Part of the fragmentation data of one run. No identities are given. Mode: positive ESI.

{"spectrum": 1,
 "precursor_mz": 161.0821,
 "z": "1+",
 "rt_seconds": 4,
 "peak_mz": [54.035, 64.092, 67.030, 68.050, 79.030, 92.050, 93.045, 95.061, 96.045, 119.060, 120.056, 121.064, 134.071, 161.082],
 "y": [1420, 2771, 548, 3472, 1054, 577, 7593, 1869, 2380, 1832, 8086, 3242, 2462, 10000]}

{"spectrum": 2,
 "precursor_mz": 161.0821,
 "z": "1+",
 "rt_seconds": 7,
 "peak_mz": [54.034, 68.050, 69.045, 79.030, 92.050, 93.045, 95.061, 96.045, 111.056, 119.061, 120.056, 121.063, 134.071, 161.082],
 "y": [1234, 4485, 656, 1464, 1250, 6665, 2310, 1935, 618, 2252, 8613, 1663, 1801, 10000]}

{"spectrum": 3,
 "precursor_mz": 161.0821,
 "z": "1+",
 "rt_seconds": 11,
 "peak_mz": [54.034, 68.050, 79.030, 92.050, 93.045, 95.061, 96.045, 108.056, 111.055, 119.060, 120.056, 121.064, 134.071, 161.082],
 "y": [1225, 3062, 1316, 923, 5674, 2167, 2874, 509, 538, 1586, 8418, 3093, 1886, 10000]}

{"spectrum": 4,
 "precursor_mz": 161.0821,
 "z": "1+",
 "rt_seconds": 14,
 "peak_mz": [54.035, 68.050, 69.045, 79.030, 92.050, 93.045, 95.061, 96.045, 107.061, 119.060, 120.056, 121.064, 134.071, 161.082],
 "y": [1864, 3020, 616, 1205, 1261, 6587, 1687, 2546, 607, 2012, 7998, 2072, 2397, 10000]}

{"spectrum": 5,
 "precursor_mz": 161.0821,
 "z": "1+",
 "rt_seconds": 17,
 "peak_mz": [54.034, 68.050, 69.045, 79.030, 92.050, 93.045, 95.061, 96.045, 111.055, 119.060, 120.056, 121.064, 134.072, 161.082],
 "y": [1102, 3669, 1039, 991, 1111, 6475, 2206, 1721, 1399, 1492, 8760, 2379, 1930, 10000]}

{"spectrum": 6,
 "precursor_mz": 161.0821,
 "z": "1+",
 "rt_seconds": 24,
 "peak_mz": [54.035, 68.050, 69.045, 79.030, 93.045, 95.061, 96.045, 108.056, 111.056, 119.060, 120.056, 121.063, 134.071, 161.082],
 "y": [1117, 3916, 485, 1553, 6665, 2200, 2423, 942, 969, 1836, 7759, 2380, 2041, 10000]}

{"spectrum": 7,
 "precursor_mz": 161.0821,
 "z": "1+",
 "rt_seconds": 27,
 "peak_mz": [54.034, 68.050, 69.045, 79.029, 92.050, 93.045, 95.061, 96.045, 107.061, 119.060, 120.056, 121.063, 134.072, 161.082],
 "y": [1528, 3909, 611, 1520, 1114, 6675, 1991, 2284, 616, 2288, 9019, 2605, 1287, 10000]}

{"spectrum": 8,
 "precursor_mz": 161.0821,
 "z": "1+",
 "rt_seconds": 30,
 "peak_mz": [54.035, 67.030, 68.050, 79.030, 92.050, 93.045, 95.061, 96.045, 111.056, 119.060, 120.056, 121.064, 134.071, 161.082],
 "y": [1035, 403, 3662, 738, 1284, 6401, 2693, 2622, 686, 2085, 8579, 2499, 2330, 10000]}

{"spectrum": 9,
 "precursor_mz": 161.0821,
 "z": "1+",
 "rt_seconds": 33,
 "peak_mz": [54.035, 66.034, 68.050, 69.045, 79.029, 93.045, 95.061, 96.045, 111.055, 119.061, 120.056, 121.064, 134.072, 161.082],
 "y": [693, 730, 3398, 601, 575, 7207, 1682, 2028, 763, 1798, 7256, 3018, 1515, 10000]}

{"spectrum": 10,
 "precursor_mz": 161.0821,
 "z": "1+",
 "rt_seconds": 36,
 "peak_mz": [54.034, 68.050, 79.029, 93.045, 94.053, 95.061, 96.045, 108.056, 111.056, 119.061, 120.056, 121.064, 134.071, 161.082],
 "y": [544, 3762, 523, 6479, 544, 2051, 3459, 734, 690, 1617, 8506, 2419, 2380, 10000]}

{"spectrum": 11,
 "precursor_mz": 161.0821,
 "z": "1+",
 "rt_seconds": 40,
 "peak_mz": [54.034, 68.050, 69.045, 79.030, 92.050, 93.045, 95.061, 96.045, 111.056, 119.061, 120.056, 121.064, 134.071, 161.082],
 "y": [1469, 3076, 740, 1768, 757, 7788, 2456, 2461, 678, 1976, 8696, 2734, 1464, 10000]}

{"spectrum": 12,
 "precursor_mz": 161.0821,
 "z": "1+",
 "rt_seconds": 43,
 "peak_mz": [54.035, 64.960, 68.050, 79.030, 93.045, 95.061, 96.045, 108.056, 111.056, 119.061, 120.056, 121.064, 134.071, 161.082],
 "y": [739, 1162, 3232, 1615, 6519, 2590, 2175, 741, 774, 1979, 8330, 2737, 1559, 10000]}

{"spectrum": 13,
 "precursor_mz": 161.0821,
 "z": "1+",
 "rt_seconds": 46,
 "peak_mz": [54.034, 67.030, 68.050, 69.045, 79.030, 92.050, 93.045, 95.061, 96.045, 119.060, 120.056, 121.064, 134.071, 161.082],
 "y": [783, 706, 3616, 746, 984, 903, 6040, 1820, 2113, 1981, 9092, 2666, 817, 10000]}

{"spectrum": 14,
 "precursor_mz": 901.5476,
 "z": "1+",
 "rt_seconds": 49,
 "peak_mz": [69.070, 473.192, 499.211, 501.233, 517.222, 518.227, 527.206, 529.222, 535.233, 545.217, 546.220, 555.201, 573.211, 605.237],
 "y": [421, 467, 2466, 442, 2250, 488, 526, 2386, 542, 10000, 1521, 735, 2661, 1199]}

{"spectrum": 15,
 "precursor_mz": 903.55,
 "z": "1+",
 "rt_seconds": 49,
 "peak_mz": [499.213, 500.217, 501.227, 517.223, 518.227, 529.223, 530.227, 531.238, 545.219, 546.222, 547.225, 573.213, 574.216, 606.243],
 "y": [1575, 2507, 1014, 1614, 2240, 1593, 2413, 2673, 5225, 10000, 3098, 1331, 2617, 1210]}

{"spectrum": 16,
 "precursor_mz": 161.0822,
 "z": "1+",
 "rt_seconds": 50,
 "peak_mz": [68.050, 70.942, 79.030, 81.070, 93.045, 96.045, 105.070, 111.969, 119.086, 120.056, 121.064, 133.101, 134.072, 161.083],
 "y": [2020, 630, 1814, 617, 4316, 1155, 4819, 3086, 3687, 6396, 4788, 1897, 2290, 10000]}

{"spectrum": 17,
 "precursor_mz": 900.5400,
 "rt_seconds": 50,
 "peak_mz": [69.071, 473.194, 499.213, 501.236, 517.224, 527.209, 529.224, 535.236, 545.219, 555.203, 561.214, 563.229, 573.214, 605.240],
 "y": [390, 461, 2455, 408, 2803, 543, 2322, 584, 10000, 812, 706, 483, 2744, 1187]}

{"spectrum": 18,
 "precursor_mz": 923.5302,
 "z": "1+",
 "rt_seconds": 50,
 "peak_mz": [81.070, 95.086, 121.102, 551.206, 552.210, 567.202, 569.216, 585.210, 586.220, 595.195, 596.197, 601.244, 627.219, 645.233],
 "y": [415, 345, 301, 10000, 1296, 360, 598, 445, 451, 1974, 302, 476, 502, 634]}

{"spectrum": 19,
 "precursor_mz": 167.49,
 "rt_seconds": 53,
 "peak_mz": [61.011, 62.991, 71.930, 78.014, 79.022, 90.948, 114.986, 115.984, 116.909, 134.920, 134.956, 150.951, 152.930, 157.011],
 "y": [2013, 1656, 958, 2732, 5615, 1617, 1018, 1076, 1841, 10000, 1128, 1785, 2695, 2183]}

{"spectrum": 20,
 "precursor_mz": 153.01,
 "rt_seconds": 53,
 "peak_mz": [61.011, 63.007, 72.938, 79.022, 101.014, 109.011, 111.969, 114.003, 118.016, 122.942, 123.008, 141.016, 148.977, 150.951],
 "y": [3040, 2590, 1979, 5596, 3250, 6108, 1818, 1127, 1366, 1918, 10000, 1909, 1215, 1389]}

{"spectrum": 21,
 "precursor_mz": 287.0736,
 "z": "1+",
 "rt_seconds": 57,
 "peak_mz": [79.022, 155.031, 283.092, 287.074],
 "y": [1006, 799, 622, 10000]}

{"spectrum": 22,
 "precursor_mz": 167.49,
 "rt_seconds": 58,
 "peak_mz": [61.011, 62.991, 71.930, 72.938, 78.014, 79.022, 90.948, 114.986, 116.909, 134.920, 134.956, 150.951, 152.930, 157.011],
 "y": [2500, 1577, 1115, 912, 2717, 5151, 1641, 673, 1743, 10000, 956, 1426, 2979, 4070]}

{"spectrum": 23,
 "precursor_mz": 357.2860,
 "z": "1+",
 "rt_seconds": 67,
 "peak_mz": [96.081, 113.108, 114.091, 131.118, 209.165, 226.191, 227.175, 228.179, 244.202, 322.249, 339.276, 340.259, 357.286],
 "y": [1434, 612, 8940, 3120, 2262, 898, 10000, 436, 5420, 1171, 1288, 3313, 4551]}

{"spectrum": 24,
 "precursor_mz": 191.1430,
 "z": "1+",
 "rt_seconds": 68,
 "peak_mz": [62.019, 105.070, 107.086, 109.101, 119.086, 121.101, 131.086, 133.101, 135.080, 145.101, 149.132, 158.109, 173.132, 191.143],
 "y": [1552, 2164, 3201, 1693, 1814, 2139, 3572, 10000, 2791, 2228, 3040, 1766, 6895, 6401]}

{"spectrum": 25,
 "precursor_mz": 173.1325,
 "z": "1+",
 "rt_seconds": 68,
 "peak_mz": [105.070, 117.070, 119.086, 131.085, 132.089, 144.093, 145.101, 158.109, 173.132],
 "y": [256, 129, 509, 4072, 129, 276, 1632, 2117, 10000]}

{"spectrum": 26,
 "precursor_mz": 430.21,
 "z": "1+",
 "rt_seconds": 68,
 "peak_mz": [63.977, 63.981, 176.988, 229.268, 430.214],
 "y": [1627, 6893, 509, 564, 10000]}

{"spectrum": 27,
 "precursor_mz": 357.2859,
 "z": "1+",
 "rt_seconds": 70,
 "peak_mz": [96.081, 114.091, 131.118, 209.165, 226.191, 227.175, 244.202, 322.248, 339.275, 340.259, 357.285],
 "y": [1194, 8501, 2866, 2357, 783, 10000, 4851, 1266, 1023, 3462, 4561]}

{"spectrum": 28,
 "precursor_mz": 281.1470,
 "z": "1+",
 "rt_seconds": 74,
 "peak_mz": [57.298, 58.631, 62.001, 64.613, 64.617, 70.796, 78.849, 84.758, 153.099, 246.426, 281.147],
 "y": [201, 228, 213, 1298, 817, 228, 218, 244, 1832, 208, 10000]}

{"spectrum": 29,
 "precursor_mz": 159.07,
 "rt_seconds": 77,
 "peak_mz": [55.935, 57.034, 72.938, 88.969, 90.948, 106.992, 107.951, 114.972, 125.003, 125.961, 128.951, 135.945, 146.961, 153.956],
 "y": [8237, 1605, 1464, 1407, 2104, 1796, 1475, 1316, 2153, 1125, 10000, 4954, 3696, 2061]}

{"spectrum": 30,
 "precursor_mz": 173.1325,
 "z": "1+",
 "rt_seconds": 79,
 "peak_mz": [81.070, 98.975, 105.070, 117.070, 119.086, 131.085, 132.089, 143.085, 144.094, 145.101, 158.109, 173.132],
 "y": [131, 138, 147, 134, 554, 4341, 138, 140, 162, 1431, 1677, 10000]}

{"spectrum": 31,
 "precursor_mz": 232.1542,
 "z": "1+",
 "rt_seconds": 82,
 "peak_mz": [55.055, 69.070, 96.081, 101.060, 114.091, 115.075, 115.095, 132.102, 214.143],
 "y": [459, 418, 506, 349, 10000, 392, 362, 1674, 2690]}

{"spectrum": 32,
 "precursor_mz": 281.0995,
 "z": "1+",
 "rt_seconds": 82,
 "peak_mz": [104.917, 150.027, 206.055, 281.100],
 "y": [593, 815, 10000, 5762]}

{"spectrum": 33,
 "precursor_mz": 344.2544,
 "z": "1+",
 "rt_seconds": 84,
 "peak_mz": [89.060, 96.081, 114.091, 131.118, 214.143, 227.175, 228.159, 244.202, 326.243, 327.227],
 "y": [499, 674, 10000, 1892, 327, 3469, 1262, 1387, 1433, 1260]}

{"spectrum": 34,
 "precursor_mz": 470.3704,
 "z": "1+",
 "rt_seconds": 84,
 "peak_mz": [96.081, 114.091, 131.118, 209.165, 226.191, 227.175, 228.160, 244.202, 322.248, 340.259, 357.286, 452.359, 453.343, 470.370],
 "y": [1772, 10000, 2131, 4617, 1915, 8267, 1425, 4946, 3494, 4302, 5718, 2344, 2600, 5288]}

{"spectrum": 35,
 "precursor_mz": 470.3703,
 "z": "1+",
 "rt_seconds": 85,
 "peak_mz": [96.081, 114.091, 131.118, 209.165, 226.191, 227.175, 228.179, 244.202, 322.249, 340.258, 357.286, 358.289, 453.345, 470.370],
 "y": [1859, 10000, 1914, 3638, 1682, 6616, 1534, 3816, 2411, 2937, 3176, 1462, 1757, 2678]}

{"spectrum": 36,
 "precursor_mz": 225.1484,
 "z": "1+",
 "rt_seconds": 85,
 "peak_mz": [71.050, 99.044, 107.086, 109.065, 113.096, 121.101, 123.081, 123.117, 125.096, 147.117, 149.096, 165.007, 167.107, 183.138],
 "y": [1792, 10000, 2744, 1718, 596, 996, 1093, 1203, 635, 589, 1652, 1555, 1394, 1917]}

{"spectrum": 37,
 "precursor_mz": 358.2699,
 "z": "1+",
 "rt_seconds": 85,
 "peak_mz": [96.081, 114.091, 131.118, 132.102, 209.164, 227.175, 228.159, 245.186, 322.248, 340.259, 341.243, 358.269],
 "y": [1021, 10000, 546, 1192, 1046, 4214, 6475, 2864, 669, 1190, 1708, 2043]}

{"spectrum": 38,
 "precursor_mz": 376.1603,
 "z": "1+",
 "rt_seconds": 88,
 "peak_mz": [109.065, 137.059, 145.049, 151.111, 155.070, 165.055, 175.075, 189.091, 193.086, 207.101, 217.086, 235.096, 263.091, 295.117],
 "y": [1802, 2097, 9014, 1483, 6914, 1653, 1854, 2435, 1630, 3669, 2776, 1775, 2394, 10000]}

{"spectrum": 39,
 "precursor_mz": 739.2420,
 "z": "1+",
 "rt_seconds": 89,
 "peak_mz": [64.029, 64.032, 287.089, 319.114, 381.115, 382.119, 468.553, 569.229],
 "y": [5049, 965, 4556, 2717, 10000, 790, 450, 497]}

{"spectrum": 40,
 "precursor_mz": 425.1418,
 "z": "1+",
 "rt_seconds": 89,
 "peak_mz": [64.895, 65.064, 177.197, 263.868, 293.099, 385.290, 425.139],
 "y": [249, 1851, 290, 290, 1127, 284, 10000]}

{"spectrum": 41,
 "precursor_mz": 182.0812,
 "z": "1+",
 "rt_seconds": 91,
 "peak_mz": [79.055, 81.070, 108.081, 109.065, 113.964, 114.948, 125.060, 126.055, 126.091, 136.076, 154.086, 155.975, 164.070, 182.081],
 "y": [1251, 2443, 4272, 746, 756, 690, 3135, 3333, 2178, 9165, 3130, 1483, 10000, 8560]}

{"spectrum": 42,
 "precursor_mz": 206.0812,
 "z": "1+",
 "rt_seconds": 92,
 "peak_mz": [67.055, 95.049, 96.045, 108.081, 110.060, 150.091, 178.086, 179.090, 206.081],
 "y": [804, 1215, 302, 715, 578, 2710, 10000, 522, 3538]}

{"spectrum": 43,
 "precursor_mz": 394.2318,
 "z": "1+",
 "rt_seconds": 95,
 "peak_mz": [266.184, 267.189, 394.232],
 "y": [2646, 86, 10000]}

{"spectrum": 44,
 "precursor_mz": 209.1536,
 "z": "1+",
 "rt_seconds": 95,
 "peak_mz": [55.055, 83.050, 83.086, 93.070, 97.102, 107.086, 109.065, 109.101, 111.080, 121.101, 123.117, 125.096, 151.112, 167.143],
 "y": [5396, 10000, 4670, 1021, 1123, 2627, 1011, 2617, 1237, 3975, 1260, 1865, 3611, 7397]}

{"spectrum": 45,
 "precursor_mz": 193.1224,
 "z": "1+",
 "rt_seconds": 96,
 "peak_mz": [57.034, 81.070, 105.070, 109.065, 119.086, 133.101, 135.081, 137.060, 137.096, 147.117, 151.112, 160.088, 175.112, 193.122],
 "y": [1456, 3350, 1709, 8525, 3921, 1368, 2469, 1805, 2281, 3071, 3540, 2109, 10000, 8926]}

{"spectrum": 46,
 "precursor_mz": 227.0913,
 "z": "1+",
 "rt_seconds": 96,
 "peak_mz": [55.018, 73.029, 95.049, 123.044, 140.047, 155.070, 167.004, 181.049, 181.083, 182.052, 209.080],
 "y": [446, 4214, 385, 936, 4460, 3450, 306, 10000, 432, 479, 1609]}

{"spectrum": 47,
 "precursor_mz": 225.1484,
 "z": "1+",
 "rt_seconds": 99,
 "peak_mz": [71.050, 83.086, 95.086, 99.044, 107.086, 109.065, 121.101, 123.081, 123.117, 125.096, 149.096, 165.007, 167.107, 183.138],
 "y": [1710, 615, 704, 10000, 2974, 1505, 1113, 1217, 1313, 656, 1759, 1023, 1396, 1780]}

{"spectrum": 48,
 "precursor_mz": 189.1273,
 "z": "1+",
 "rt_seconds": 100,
 "peak_mz": [64.999, 79.022, 105.070, 119.086, 133.101, 144.947, 147.080, 147.117, 156.093, 161.096, 161.133, 171.117, 174.104, 189.127],
 "y": [1171, 742, 1194, 2280, 1932, 991, 1757, 2739, 884, 827, 2056, 3018, 2339, 10000]}

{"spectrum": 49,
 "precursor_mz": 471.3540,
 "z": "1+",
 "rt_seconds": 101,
 "peak_mz": [63.910, 96.081, 114.091, 132.102, 209.165, 227.175, 228.159, 245.186, 322.248, 340.259, 341.242, 358.270, 453.343, 471.354],
 "y": [2119, 2172, 10000, 1390, 4238, 5347, 7725, 5269, 2798, 2373, 4060, 5254, 2898, 5117]}

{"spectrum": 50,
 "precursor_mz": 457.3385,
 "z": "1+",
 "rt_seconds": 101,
 "peak_mz": [96.081, 114.091, 131.118, 209.165, 226.191, 227.175, 228.159, 244.201, 327.227, 340.259, 357.285, 439.329, 440.314],
 "y": [834, 10000, 1113, 1016, 331, 4341, 2061, 1631, 671, 1537, 950, 1322, 840]}

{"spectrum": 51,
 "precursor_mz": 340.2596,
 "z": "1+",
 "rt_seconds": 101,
 "peak_mz": [69.070, 96.081, 113.108, 114.091, 209.165, 226.191, 227.175, 228.160, 322.248, 340.259],
 "y": [1181, 7427, 3372, 7827, 10000, 1027, 4028, 991, 3066, 6294]}

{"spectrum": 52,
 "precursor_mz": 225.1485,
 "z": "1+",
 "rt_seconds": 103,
 "peak_mz": [71.050, 83.086, 99.044, 107.086, 109.065, 121.101, 123.081, 123.117, 125.096, 147.117, 149.096, 165.006, 167.106, 183.138],
 "y": [1958, 586, 10000, 2795, 1483, 1014, 1137, 1357, 688, 562, 1002, 1398, 1393, 1997]}

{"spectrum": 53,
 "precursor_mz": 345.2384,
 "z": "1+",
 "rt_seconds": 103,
 "peak_mz": [69.070, 96.081, 114.091, 132.102, 137.059, 227.175, 228.159, 245.186, 327.227],
 "y": [322, 728, 10000, 1588, 800, 898, 6138, 1664, 2581]}

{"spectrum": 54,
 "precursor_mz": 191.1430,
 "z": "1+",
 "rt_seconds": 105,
 "peak_mz": [61.011, 62.019, 105.070, 107.086, 119.086, 121.101, 131.085, 133.101, 135.081, 145.101, 147.117, 150.951, 173.132, 191.143],
 "y": [4231, 2803, 2708, 6411, 2927, 3245, 3816, 7456, 3833, 3040, 5439, 3235, 7661, 10000]}

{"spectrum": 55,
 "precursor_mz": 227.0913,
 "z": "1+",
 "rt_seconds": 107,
 "peak_mz": [93.070, 95.049, 121.065, 122.068, 123.044, 140.047, 149.059, 155.070, 159.055, 167.003, 177.054, 178.058, 181.086, 209.080],
 "y": [1047, 366, 8550, 349, 345, 1603, 3386, 1007, 543, 323, 10000, 637, 4631, 526]}

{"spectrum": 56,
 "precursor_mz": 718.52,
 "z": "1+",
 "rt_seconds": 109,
 "peak_mz": [63.910, 63.913, 85.972, 200.958, 289.905, 303.370, 468.104, 610.073, 718.519],
 "y": [176, 1077, 67, 76, 71, 82, 92, 83, 10000]}

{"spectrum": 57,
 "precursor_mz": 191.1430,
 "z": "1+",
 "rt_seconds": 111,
 "peak_mz": [61.011, 64.064, 95.086, 105.070, 107.086, 121.065, 121.101, 131.086, 133.101, 135.080, 147.117, 149.096, 173.132, 191.143],
 "y": [2468, 2651, 2087, 2140, 4976, 3499, 4653, 3596, 4199, 2773, 1904, 2544, 5039, 10000]}

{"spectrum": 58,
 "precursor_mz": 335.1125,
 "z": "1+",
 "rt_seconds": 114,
 "peak_mz": [59.050, 63.970, 143.085, 159.080, 169.065, 171.080, 187.075, 197.096, 199.112, 215.070, 225.091, 227.106, 243.101, 271.096],
 "y": [4829, 1570, 2308, 1647, 7173, 3752, 2313, 1564, 4060, 3425, 1943, 1643, 10000, 1560]}

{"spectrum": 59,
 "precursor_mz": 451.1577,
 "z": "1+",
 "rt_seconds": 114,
 "peak_mz": [64.019, 201.088, 287.929, 319.114, 348.923, 357.131, 371.146, 375.141, 389.157, 401.118, 415.134, 433.145, 434.150, 451.155],
 "y": [3259, 304, 275, 2810, 230, 237, 1582, 793, 365, 363, 429, 4636, 281, 10000]}

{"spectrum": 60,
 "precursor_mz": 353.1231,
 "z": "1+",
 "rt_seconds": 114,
 "peak_mz": [81.070, 85.065, 95.049, 109.065, 123.044, 127.075, 137.060, 153.055, 155.070, 177.055, 181.050, 199.060, 227.107, 243.101],
 "y": [2686, 1709, 2485, 10000, 3340, 6030, 7393, 4250, 9541, 1564, 1855, 1497, 1613, 1636]}

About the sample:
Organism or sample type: Euphorbiaceae
Instrument: Q-Exactive Plus
Preparation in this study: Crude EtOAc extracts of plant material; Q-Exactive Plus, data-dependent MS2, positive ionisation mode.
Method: Q-Exactive Plus, ddMS2, positive mode
Material: plant crude extract
Setting: New Caledonia
Extract: ethyl acetate
Title: New Caledonian Euphorbiaceae part1
